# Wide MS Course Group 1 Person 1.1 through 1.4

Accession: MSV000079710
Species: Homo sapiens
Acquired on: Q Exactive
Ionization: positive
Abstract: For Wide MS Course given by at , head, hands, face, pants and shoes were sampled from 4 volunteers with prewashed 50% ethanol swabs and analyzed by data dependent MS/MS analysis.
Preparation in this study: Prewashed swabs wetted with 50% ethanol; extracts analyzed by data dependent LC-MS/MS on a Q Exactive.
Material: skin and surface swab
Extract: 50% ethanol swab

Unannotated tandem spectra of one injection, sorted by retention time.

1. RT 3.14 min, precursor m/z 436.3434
89.0609   15
104.8486   3
113.1344   3
123.1176   7
133.0872   5
143.0955   5
149.0234   100
150.0269   9
167.0355   12
202.1104   13
284.8351   3
308.6628   3
366.7192   4

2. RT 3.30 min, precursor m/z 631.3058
81.0710   12
84.0820   7
99.0453   6
102.0929   6
107.0869   5
123.1172   36
125.0976   12
159.0312   3
191.1896   3
202.1105   22
203.0576   15
238.9041   3
260.1125   100
261.1199   17
286.1339   4
326.2007   4
373.1975   31
374.2021   4
631.3065   46

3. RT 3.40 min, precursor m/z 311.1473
81.0709   5
95.0481   6
95.0868   6
115.9437   5
121.0642   28
123.0433   100
123.0819   9
137.0574   43
155.0699   5
165.0900   11
181.0863   86
192.9125   9
197.0814   28
211.0782   7
230.1429   7
237.1129   18
239.1285   12
248.9047   21
265.1234   6
266.9149   8
288.9322   6
311.1511   36

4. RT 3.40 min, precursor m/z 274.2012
84.0458   29
84.9607   7
99.9885   29
102.0554   23
111.1183   4
117.9990   14
142.8402   3
158.1175   100
159.1226   10
176.9394   3
188.9698   6
204.9346   3
206.9810   6
210.9526   3
211.9874   16
212.1677   5
218.1424   3
229.9981   16
232.9284   20
235.1335   10
250.9427   13
274.2010   58

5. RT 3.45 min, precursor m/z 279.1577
81.0711   4
84.9611   6
84.9972   5
103.0081   8
107.0508   5
118.8788   4
121.0188   8
133.0656   5
135.0816   5
149.0253   67
150.0279   7
167.0358   5
200.9217   5
213.0819   10
221.1187   24
231.0932   14
249.1044   7
257.0697   29
261.1496   7
275.0800   80
276.0881   7
279.1570   100

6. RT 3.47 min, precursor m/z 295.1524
84.9608   12
90.9778   9
95.0868   7
123.0428   15
123.0817   12
123.1181   10
125.0972   8
133.0660   23
149.8757   7
153.0925   8
158.9299   7
176.9395   12
181.0860   24
204.9362   10
214.9197   8
232.9281   98
237.1137   25
250.9386   100
252.0729   9
276.1785   39
277.1489   10
277.1814   14

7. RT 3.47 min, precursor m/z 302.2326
88.0664   5
95.0870   7
101.0610   6
102.0925   12
121.1027   27
123.0807   100
123.1182   13
137.0616   10
181.1248   30
193.0823   7
194.9422   14
202.1092   9
207.9012   6
212.9537   14
239.1667   20

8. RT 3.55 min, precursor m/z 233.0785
84.9608   14
88.0227   14
99.9874   100
117.9977   77
136.0093   20
175.1147   7
188.9711   31
189.0449   8
204.9346   8
206.9816   41
210.9520   9
211.9860   23
229.9957   9
233.0782   87

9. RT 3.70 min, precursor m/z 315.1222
105.0351   20
133.0657   3
149.0596   100
150.0631   12
225.0433   29
243.0538   16
253.0382   7
271.0533   5

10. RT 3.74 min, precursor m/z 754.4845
84.0821   21
95.0866   3
102.0917   100
103.0959   5
123.1185   25
128.1082   3
166.1605   5
184.1717   14
202.1104   27
324.2198   8
371.2236   19
385.2707   26
386.2762   5
419.4468   4
624.7593   4
754.4856   60

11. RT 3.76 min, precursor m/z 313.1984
105.0337   15
149.0596   79
165.0901   2
248.9036   2
266.9152   2
271.1560   7
272.1583   2
313.1981   100

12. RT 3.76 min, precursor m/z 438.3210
85.0663   3
99.0192   3
115.0764   5
149.0250   3
195.1396   4
207.8385   3
298.2063   32
338.0598   3
338.2318   82
339.2392   21
438.3206   100

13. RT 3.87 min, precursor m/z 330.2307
83.0500   3
95.0867   4
96.0569   3
105.0346   14
109.1023   4
113.0606   4
123.0811   4
123.1184   15
124.0885   20
149.0596   100
165.1157   15
169.0884   4
195.1393   5
207.1267   18
327.2736   4
330.2309   5

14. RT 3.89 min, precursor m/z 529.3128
78.1110   4
81.0710   5
81.9235   5
87.0453   7
89.0610   11
102.0923   5
123.1180   11
133.0870   8
134.9474   5
185.0619   4
203.0587   5
211.1355   5
220.0842   9
260.1172   29
316.7557   5
342.1942   6
382.2275   9
389.2001   25
429.2223   51
430.2278   16
473.2594   5
529.3115   100

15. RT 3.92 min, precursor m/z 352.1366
81.0712   9
99.0456   3
105.9963   3
123.1187   34
124.0885   6
124.1219   5
138.0313   4
148.0889   5
183.0294   100
184.0312   4
230.1442   35
241.8342   3
294.0808   3
305.1356   70
306.1454   16
352.1364   56

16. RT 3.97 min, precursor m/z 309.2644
81.0712   8
95.0866   8
99.0451   6
123.0821   7
137.0600   6
182.1566   26
185.9078   6
187.1499   6
193.0867   6
210.1491   100
237.1979   8
251.1299   8
263.0822   9
264.2108   8
269.1088   13
278.3062   6
287.1210   22
292.2007   5
292.2301   18
293.1761   7
304.6946   6
305.1325   9

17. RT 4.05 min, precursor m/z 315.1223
102.0928   6
105.0350   19
149.0597   100
150.0630   12
158.1539   86
159.1576   10

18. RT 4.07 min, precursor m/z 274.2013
76.9724   5
84.9609   6
87.8747   4
89.0610   5
99.9875   49
107.0717   5
117.9978   36
123.1181   5
136.0098   5
143.9304   4
188.9701   6
204.9352   6
206.9818   17
211.9840   34
229.1221   100
229.9323   4
229.9984   23
230.1273   8
232.9315   21
247.1327   87
248.1380   11
250.9422   7

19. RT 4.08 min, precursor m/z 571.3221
81.0709   4
84.0819   3
89.0608   4
102.0923   2
123.1171   18
145.0498   20
202.1072   100
203.1141   11
571.3225   26

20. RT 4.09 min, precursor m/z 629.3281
81.0713   15
84.0823   11
95.0867   4
99.0449   4
102.0922   5
102.9975   3
123.1185   39
126.1663   3
202.1101   11
203.0551   19
215.0293   3
260.1126   100
261.1201   16
324.2229   16
340.3185   3
371.2169   30
372.2244   5
382.0927   3
429.2328   14
499.5698   3
629.3268   41

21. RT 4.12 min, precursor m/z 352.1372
78.0866   6
81.0710   10
81.9992   6
95.0867   8
107.0865   13
123.1178   21
124.0880   10
131.1715   7
151.1133   8
155.0338   41
183.0295   33
205.9136   6
230.1436   100
305.1405   44
306.1458   8
352.1407   22

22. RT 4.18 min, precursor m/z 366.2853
81.0710   8
90.9778   6
99.0819   53
101.0975   9
115.0760   40
117.0923   12
123.1182   8
157.1222   100
158.1273   10
175.1344   6
213.2388   6
349.2642   24

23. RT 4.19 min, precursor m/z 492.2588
87.0452   6
89.0558   5
89.0611   20
91.0553   5
105.0716   4
108.9842   4
117.0712   9
119.0858   100
120.0908   5
133.0662   6
133.0870   5
135.0819   9
151.0775   33
167.0705   30
220.9383   6
295.3285   4
354.3193   5
447.2126   5

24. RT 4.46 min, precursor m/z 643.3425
81.0712   13
84.0818   4
84.9932   3
99.0453   4
102.0928   10
115.0404   5
123.1171   39
143.1453   2
159.0653   26
159.8527   3
188.2329   2
203.0563   3
216.1229   100
217.1294   16
260.1135   22
382.2298   15
429.2227   31
430.2284   5
516.9145   3
643.3426   35

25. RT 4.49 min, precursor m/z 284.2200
81.0712   12
89.0609   14
95.0868   14
99.0455   12
107.0869   11
109.1025   21
111.0815   12
117.0715   54
121.1026   17
123.0814   12
123.1180   13
127.1134   13
133.0648   100
133.0873   18
143.0876   60
157.1028   14
197.1348   22
225.0461   13
239.1508   16
240.2358   43
243.0560   12
245.0820   70

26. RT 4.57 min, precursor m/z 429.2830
99.0456   1
119.0869   2
133.0648   50
134.0699   4
279.1269   1
387.2344   10
429.2819   100

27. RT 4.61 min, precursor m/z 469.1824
133.0665   85
134.0698   6
142.8743   5
154.0320   5
171.1380   55
196.9727   6
196.9907   7
257.0338   6
304.0091   6
319.1145   57
320.1219   7
356.3777   6
452.2686   6
469.1820   100

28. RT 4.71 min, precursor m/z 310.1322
95.0871   6
99.0454   7
99.0817   6
109.1027   16
121.1022   8
123.0822   17
123.1178   6
163.1133   7
167.1081   6
189.1147   10
190.1243   6
209.1171   61
236.1326   6
237.1118   55
243.1300   17
254.1426   18
255.1241   7
269.1074   12
275.2047   5
287.1169   100
288.1236   21
305.1311   7

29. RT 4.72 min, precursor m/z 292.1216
81.0712   3
97.0654   3
107.0869   3
109.0658   3
111.0817   3
123.0817   5
123.9403   2
125.0611   2
153.0556   4
181.0522   14
191.1089   4
195.1022   2
209.1173   19
219.1043   3
225.1187   3
237.1120   54
243.1268   28
261.1416   19
269.1098   14
275.1685   3
287.1162   100
288.1190   17

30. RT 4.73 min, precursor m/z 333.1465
85.1025   2
123.0810   2
123.1180   2
149.0598   30
150.0645   4
185.1334   4
187.1909   2
189.2138   2
243.1305   17
261.1398   7
269.1056   16
270.1122   3
276.2433   2
287.0872   5
287.1162   100
288.1198   16
292.1239   2
305.1320   12
310.1355   4

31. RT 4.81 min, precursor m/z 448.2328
99.0455   5
119.0869   2
129.0562   4
133.0648   100
134.0700   10
149.0615   4
279.1253   2
297.1334   12
298.1405   2

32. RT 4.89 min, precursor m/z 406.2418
89.0609   6
104.1301   5
105.0707   13
130.0740   6
180.8671   6
235.1841   25
262.1914   100
263.1975   11
280.2049   10
346.2549   28
347.2605   7

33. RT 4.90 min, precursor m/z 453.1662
119.0870   64
217.1482   68
319.0894   64
413.2715   100

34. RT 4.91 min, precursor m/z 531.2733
91.0557   3
117.1403   2
118.0864   3
119.0857   100
120.0890   11
133.0648   13

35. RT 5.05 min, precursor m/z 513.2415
89.0612   22
101.0724   72
109.1109   5
119.0868   7
123.1181   8
130.9908   5
197.0419   5
241.0690   39
279.1230   6
288.2133   5
297.1358   100
298.1384   9
301.2730   5
344.1371   25
363.1823   6
419.2388   48
420.2465   10
466.1840   10
466.2407   76
467.2549   22
503.7956   5
513.2412   79

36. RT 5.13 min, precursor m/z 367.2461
81.0713   3
86.0977   9
90.9716   2
95.0862   3
123.0820   3
123.1180   3
145.1032   2
147.1191   2
171.1393   3
172.8948   2
181.0852   2
195.1405   3
199.1708   5
277.2197   2
287.2023   2
305.2151   3
321.2400   71
322.2429   18
327.1982   9
367.2451   100

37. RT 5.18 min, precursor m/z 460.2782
91.0557   2
107.0859   5
111.0456   2
119.0857   100
120.0891   11
129.0551   3
133.0649   11
135.0804   17
281.1380   4
415.2191   3

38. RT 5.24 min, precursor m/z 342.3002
81.0713   12
83.0866   4
95.0173   6
95.0871   19
97.0656   4
97.1024   5
105.0339   69
109.1028   20
121.1029   4
123.1183   4
133.0659   4
135.1179   4
149.1339   7
151.1496   6
163.0776   100
164.0799   11
169.0881   4
195.1399   5
240.2355   4
279.2361   17
297.2475   12
327.0814   7

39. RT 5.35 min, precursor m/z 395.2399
89.0614   2
107.0868   1
119.0874   27
123.1181   1
133.0666   1
133.0874   2
135.0822   2
206.1194   1
303.2352   12
304.2391   3
336.1709   1
349.1954   3
349.2345   45
350.2377   12
379.3185   3
395.2397   100

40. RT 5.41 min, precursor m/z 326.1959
83.0860   3
95.0164   4
95.0860   4
97.1016   3
109.1016   3
133.0648   3
153.0033   14
155.0189   18
171.0139   100
172.0135   12
173.0098   5
195.1379   16
219.0864   7
221.1023   14
237.0971   57
238.0986   14
239.0941   4
255.1587   14
285.1689   5
303.1803   59
304.1824   19
305.1783   5

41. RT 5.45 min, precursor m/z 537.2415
81.0708   4
85.1024   3
89.0608   8
98.9854   2
123.1182   10
133.0879   3
136.0535   5
177.1125   2
199.0212   100
200.0268   4
321.1302   88
321.8126   3
322.1334   19
345.2424   11
368.1312   77
369.1415   15
443.2419   19
490.2404   32
491.2442   17
537.2421   68

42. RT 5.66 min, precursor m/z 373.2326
90.9761   62
95.0848   3
327.2268   100
328.2301   28
329.2432   6
373.2326   24

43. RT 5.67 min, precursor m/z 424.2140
89.0603   2
95.0862   3
109.1017   2
149.0237   2
189.0061   3
243.0676   2
257.0831   3
333.1513   6
335.1664   31
336.1682   9
337.1820   100
338.1851   27
339.1855   5
353.1767   8
354.1808   2
355.1925   91
356.1960   25
357.1973   4
365.2090   2
378.2079   4

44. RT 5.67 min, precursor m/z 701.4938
89.0610   3
90.9772   43
327.1724   3
327.1898   4
327.2268   100
328.2300   20
351.2497   4
373.1647   3
373.1868   4
373.2323   100
374.2357   22
375.2450   3

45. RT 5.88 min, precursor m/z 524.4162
85.0772   7
85.1025   17
87.0449   4
87.0926   4
89.0611   100
97.1024   6
109.1025   5
110.0726   12
112.0886   15
133.0860   48
143.1466   3
177.1146   15
197.9874   3
283.1753   23
350.1641   4
439.8468   5
447.3519   4
477.9054   3
479.4031   19
495.8432   14

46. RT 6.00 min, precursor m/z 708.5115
85.0772   3
117.0922   2
327.0834   9
349.2610   2
383.1414   26
384.1474   4
420.6850   3
439.2024   48
440.2084   22
495.2656   100
496.2691   42
497.2800   4
551.3284   48
552.3345   32
553.3436   4
607.3017   3
607.3904   56
608.3952   27
609.4094   8
663.4547   37
664.4558   28
665.4682   3

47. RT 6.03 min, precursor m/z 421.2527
89.0611   8
171.1402   7
173.0131   8
174.9919   6
177.0082   8
189.0080   11
203.0240   4
335.1665   22
337.1815   29
338.1898   4
339.1976   20
341.2009   5
353.1817   6
355.1919   22
356.2023   4
357.2079   100
358.2120   29
359.2097   24
375.2178   46
376.2208   13
377.2272   11
393.2364   3

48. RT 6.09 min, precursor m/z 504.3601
87.0929   4
112.0884   3
152.9809   3
154.9643   3
187.0712   4
235.0524   29
236.0571   4
291.1144   56
292.1241   14
307.2984   3
347.1768   100
348.1794   32
403.2402   31
404.2505   17
434.9095   3
455.5230   3
459.3016   22
460.3147   6
504.3662   6

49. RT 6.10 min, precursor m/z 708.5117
327.0776   9
328.0876   2
383.1404   26
384.1442   8
439.2031   54
440.2065   18
441.2172   2
495.2657   100
496.2692   40
497.2719   6
551.3281   50
552.3317   25
553.3353   3
607.3906   48
608.3943   26
609.3967   5
663.4530   41
664.4568   26
665.4583   5

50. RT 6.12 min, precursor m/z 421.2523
85.0770   6
173.0129   6
174.9922   14
177.0081   4
189.0080   12
191.0227   4
203.0233   4
305.1491   4
335.1729   20
337.1812   25
339.2039   13
341.2040   5
355.1929   21
356.1991   4
357.2085   100
358.2184   30
359.2082   27
375.1752   7
375.2257   54
376.2283   14
377.2236   10
395.2356   5

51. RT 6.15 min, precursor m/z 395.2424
81.0708   8
85.0776   9
97.1027   7
110.0728   9
161.9280   5
173.0120   6
189.0069   6
303.2349   7
331.1859   5
349.1971   10
349.2407   32
392.8415   5
395.2411   100

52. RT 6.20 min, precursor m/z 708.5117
117.0914   16
179.0896   7
195.1024   6
208.7727   6
327.0833   10
383.1472   26
439.2028   61
440.2114   13
441.2175   7
495.2661   100
496.2709   63
497.2853   6
551.3287   57
552.3424   27
607.3883   49
608.4027   28
663.4492   47
664.4626   21

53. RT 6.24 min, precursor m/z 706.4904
85.1023   10
89.0608   10
92.9965   6
133.0869   8
143.9692   6
157.1370   7
258.8749   14
383.1443   22
439.2031   64
495.2635   100
496.2758   16
551.3383   39
607.3918   49
608.4024   11
611.5324   9
663.4640   40
664.4677   27

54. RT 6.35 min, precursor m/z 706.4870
85.0773   5
85.1022   7
89.0609   9
118.9477   4
133.0871   6
178.9056   37
258.8716   100
317.3150   4
327.0815   8
347.1732   5
383.1453   10
412.1200   5
439.2108   25
495.2635   45
496.2762   8
551.3292   29
607.4023   25
608.4019   8
663.4566   8
706.4941   8

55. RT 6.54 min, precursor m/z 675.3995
98.9845   28
146.9333   18
226.8996   100
228.8988   6

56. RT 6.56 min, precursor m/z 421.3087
85.0776   1
85.9149   1
89.0607   1
97.0772   1
110.1043   1
195.1236   1
203.1809   1
309.1848   6
326.0003   1
359.2129   1
365.2471   18
366.2510   6
375.2225   1
421.3094   100

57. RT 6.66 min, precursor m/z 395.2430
82.0675   6
85.0770   7
89.0606   6
93.0035   5
112.0878   8
128.0830   6
151.0989   5
189.0081   8
216.8165   6
303.2332   11
331.1842   7
347.9840   6
349.0191   6
349.2007   7
349.2409   35
354.1962   7
395.2415   100

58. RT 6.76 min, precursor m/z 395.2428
85.0773   6
87.8854   5
89.0606   6
110.0725   5
112.0884   5
165.1378   5
189.0069   9
286.1701   5
303.2314   14
331.1808   16
349.2411   41
350.2411   6
395.2406   100

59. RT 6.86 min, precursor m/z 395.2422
81.0712   3
85.0773   5
91.9290   3
97.0770   3
122.0723   3
137.0242   4
174.9900   3
206.1196   5
303.2345   13
331.1822   4
348.7057   3
349.1980   7
349.2349   37
350.2424   6
376.4243   4
395.2409   100

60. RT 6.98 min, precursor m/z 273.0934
98.0728   27
109.0772   26
110.0725   48
111.0930   19
112.0880   27
122.0723   18
124.0879   28
148.0881   23
149.0833   18
150.1046   100
151.0986   19
165.0099   49
167.0079   22
174.0110   60
175.0994   18
176.0099   24
188.0950   22
190.1120   21
201.1664   25
203.1450   18
232.0722   51
232.1587   18
